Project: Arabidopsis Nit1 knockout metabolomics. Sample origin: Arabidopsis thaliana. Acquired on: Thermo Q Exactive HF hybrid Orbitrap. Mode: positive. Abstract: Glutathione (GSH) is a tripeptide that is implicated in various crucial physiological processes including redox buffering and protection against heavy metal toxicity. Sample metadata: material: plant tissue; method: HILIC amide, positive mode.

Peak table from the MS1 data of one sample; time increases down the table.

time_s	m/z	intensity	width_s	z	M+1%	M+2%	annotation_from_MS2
358	388.1608	1.6e7	3	1	21	3	C17H26NO9+
358	207.0654	4.0e8	4	1	12	1	C11H11O4+
358	225.0760	5.5e7	2	1	12	1	Sinapic acid, C11H12O5 [M+H]+
358	341.0873	1.3e7	4	1	20	3	C15H17O9+
358	698.1938	1.0e7	4	1	35	10
359	160.0759	1.5e8	2	1	11	1	C10H10NO+
359	399.1227	1.2e8	2	1	19	3	C17H23N2O7S+
359	237.0696	6.4e7	2	1	11	4
359	319.1446	3.3e7	2	1	19	-	C20H19N2O2+
359	165.0583	7.7e6	3	1	6	4
360	289.1340	1.5e7	3	1	21	2	C19H17N2O+
361	207.0614	1.7e8	2	1	7	-
361	369.1121	7.8e7	3	1	18	4
361	130.0653	7.0e7	3	1	10	-
361	150.0777	3.1e7	3	1	6	-
361	466.0956	1.4e7	3	1	19	8	C16H24N3O9S2+
361	259.1235	1.6e7	2	1	21	-
362	310.0782	3.5e7	3	1	11	9
362	148.0251	1.5e7	3	1	8	9	C5H10NS2+
363	279.1344	1.1e7	5	1	16	1	C14H19N2O4+
364	140.0899	2.8e8	4	1	7	-
364	237.1125	1.6e7	5	1	14	-	C13H17O4+
364	379.0432	1.4e7	5	1	16	6
364	523.1221	8.9e6	3	1	26	8	C25H24NaO11+
364	190.0502	7.9e6	2	1	10	-	C10H8NO3+
367	116.0821	1.2e7	3	1	5	-	C4H10N3O+
368	173.1400	4.1e7	3	1	7	-	Acetylagmatine, C7H16N4O [M+H]+
368	60.0560	2.7e7	2	1	4	-
371	60.0560	4.9e7	3	-	-	-
371	76.0758	5.0e7	2	1	3	-
372	255.1125	2.7e7	2	1	6	4
372	271.1326	2.5e7	2	1	9	4
372	234.0200	1.8e7	3	1	5	7
372	240.1015	1.6e7	2	1	7	4
372	254.1172	1.5e7	2	1	8	11
372	100.0759	8.4e6	7	-	-	-
373	374.1450	1.9e7	3	1	16	3
373	227.1062	9.6e7	3	1	7	4
373	159.1242	9.9e6	3	1	7	-	C6H15N4O+
374	97.7780	1.4e7	5	-	-	-
